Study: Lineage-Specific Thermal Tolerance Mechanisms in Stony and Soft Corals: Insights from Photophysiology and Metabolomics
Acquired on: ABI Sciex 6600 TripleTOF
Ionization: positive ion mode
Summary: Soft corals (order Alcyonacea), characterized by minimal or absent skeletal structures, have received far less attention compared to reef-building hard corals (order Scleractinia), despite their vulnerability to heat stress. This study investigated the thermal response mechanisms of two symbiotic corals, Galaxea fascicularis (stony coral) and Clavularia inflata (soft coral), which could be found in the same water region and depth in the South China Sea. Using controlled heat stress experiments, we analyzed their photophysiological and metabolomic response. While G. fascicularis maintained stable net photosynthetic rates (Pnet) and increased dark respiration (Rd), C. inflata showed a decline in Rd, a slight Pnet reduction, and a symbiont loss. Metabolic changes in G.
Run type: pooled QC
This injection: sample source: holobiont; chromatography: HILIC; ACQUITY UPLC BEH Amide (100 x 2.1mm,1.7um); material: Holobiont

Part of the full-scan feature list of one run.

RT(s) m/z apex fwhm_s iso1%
321 228.171 6.6e7 5 14
321 293.063 3.1e7 5 9
321 335.106 2.9e7 4 24
321 184.058 2.7e7 11 7
321 201.160 2.6e7 5 9
321 156.102 1.9e7 5 11
325 236.149 3.6e8 3 11
325 200.103 5.8e7 5 9
325 258.131 5.4e7 3 11
326 214.130 2.8e7 5 7
328 82.065 5.3e7 3 -
330 146.118 5.0e7 2 9
331 176.128 2.6e9 4 9
331 275.160 5.5e7 4 12
331 228.171 1.8e8 4 12
331 160.108 3.4e7 4 7
332 159.076 3.1e7 5 8
333 104.107 2.2e7 15 -
334 187.108 5.6e7 5 8
337 303.155 1.6e9 3 15
337 156.102 1.1e8 3 9
339 192.123 2.1e8 4 9
339 203.139 5.6e7 3 9
339 218.150 2.5e7 3 9
339 200.032 1.9e7 13 6
339 198.053 1.6e7 13 -
340 155.082 5.8e7 3 8
340 204.134 2.6e7 30 -
341 176.875 4.6e7 9 1
342 232.110 1.7e7 5 11
343 132.077 1.7e8 3 4
343 198.149 6.1e7 5 15
345 166.086 1.9e9 4 9
345 144.102 1.2e8 4 8
346 158.118 1.0e8 4 9
346 146.118 4.2e7 3 7
346 100.076 2.3e7 5 -
347 159.077 2.8e7 3 6
348 132.102 2.4e9 3 0
348 176.128 2.7e8 4 8
349 133.105 1.6e8 4 2
349 103.039 3.4e7 2 -
351 162.112 3.2e9 5 8
351 103.039 4.8e7 4 -
351 174.113 3.0e7 5 8
351 102.091 2.2e7 3 5
351 152.071 2.0e8 3 11
351 188.092 2.2e7 3 -
352 146.093 2.6e7 3 -
354 245.113 7.3e9 5 11
354 230.090 4.9e7 5 9
354 186.100 4.9e7 5 6
354 144.102 3.7e7 5 -
354 283.069 2.6e7 5 12
357 347.145 2.2e8 3 15
357 329.058 2.6e7 9 11
359 289.139 2.0e8 4 14
360 180.102 4.2e8 5 11
360 146.081 7.8e7 10 -
360 100.076 2.0e7 2 6
362 162.076 1.5e8 10 -
362 100.076 1.9e7 9 -
364 192.123 6.4e8 15 9
364 148.043 1.9e7 3 -
366 202.107 2.0e9 3 10
366 190.107 2.8e7 3 10
366 236.149 3.2e8 3 10
366 224.089 2.5e7 3 -
369 234.918 6.1e7 8 -
369 340.882 5.6e7 8 4
369 446.846 4.0e7 8 -
369 698.767 2.2e7 7 -
370 104.992 1.5e8 3 3
370 764.739 2.9e7 7 10
370 954.686 1.7e7 7 15
370 144.985 1.6e7 3 -
370 356.913 5.3e7 7 6
370 422.885 4.3e7 7 6
370 528.850 2.4e7 7 8
370 870.703 1.9e7 7 13
371 128.954 4.5e8 7 1
371 268.998 2.3e8 5 7
371 292.960 1.4e8 5 6
371 186.995 1.1e8 5 5
371 316.921 9.5e7 7 5
371 226.988 8.9e7 5 5
371 250.949 7.2e7 7 4
371 398.924 6.5e7 5 8
371 332.952 5.0e7 5 5
371 480.927 4.7e7 5 9
371 438.917 4.1e7 5 7
371 374.963 4.0e7 5 9
371 562.930 3.7e7 4 9
371 504.889 3.4e7 5 7
371 456.966 3.1e7 4 10
371 538.969 2.9e7 4 11
371 433.005 2.8e7 4 12
371 586.892 2.8e7 5 10
371 462.878 2.7e7 7 8
371 520.920 2.7e7 5 14
371 496.959 2.6e7 4 10
371 544.881 2.5e7 5 11
371 414.955 2.3e7 4 8
371 668.895 2.1e7 4 13
371 605.793 2.0e7 5 8
371 610.853 2.0e7 5 11
371 644.934 1.9e7 4 14
371 626.884 1.8e7 5 14
371 351.002 1.8e7 4 7
371 602.923 1.7e7 4 13
372 552.811 3.6e7 7 7
372 87.044 2.0e7 4 -
372 274.910 8.4e7 8 -
372 658.775 4.0e7 7 8
372 486.839 3.2e7 8 -
372 592.804 2.5e7 8 15
372 568.842 1.7e7 7 15
373 380.875 4.3e7 8 -
374 146.118 1.1e9 6 8
374 166.086 1.4e8 5 10
376 347.145 1.8e7 3 18
376 193.053 4.2e7 3 8
377 252.144 1.0e9 4 11
378 179.074 6.8e8 5 8
378 117.055 2.0e8 5 5
378 231.170 1.4e9 4 12
378 100.076 1.0e8 4 6
378 132.102 3.1e7 5 6
379 180.102 4.0e7 5 12
380 172.133 1.2e8 5 9
380 160.133 1.1e8 4 9
380 234.097 3.0e7 3 11
382 290.160 1.4e8 3 15
382 193.053 5.7e7 3 8
384 192.123 4.3e8 41 9
384 245.113 1.8e7 26 12
384 160.097 1.7e8 66 -
384 146.081 2.2e7 7 -
385 216.098 1.8e7 5 8
387 202.107 5.2e7 3 9
388 333.129 4.3e7 3 15
389 204.123 3.2e8 3 10
400 187.108 2.0e7 8 9
408 146.081 3.8e7 11 7
412 257.933 6.6e7 4 -
412 262.888 2.0e7 5 -
412 162.076 5.9e7 60 -
423 146.081 1.8e7 6 -
425 146.081 1.6e7 5 -
562 170.068 2.3e7 9 15
564 160.097 7.7e7 13 8
625 83.061 3.5e7 40 -
625 97.076 2.3e7 15 -
625 126.078 1.7e7 18 -
635 126.078 1.6e7 6 -
639 126.078 1.7e7 4 -
645 126.078 1.7e7 10 -
662 83.061 2.8e7 15 -
664 125.082 1.8e7 53 -
672 125.082 2.1e7 13 -
672 126.078 1.9e7 36 -
675 83.061 3.3e7 19 -
686 83.061 3.1e7 7 -
696 126.078 1.8e7 15 -
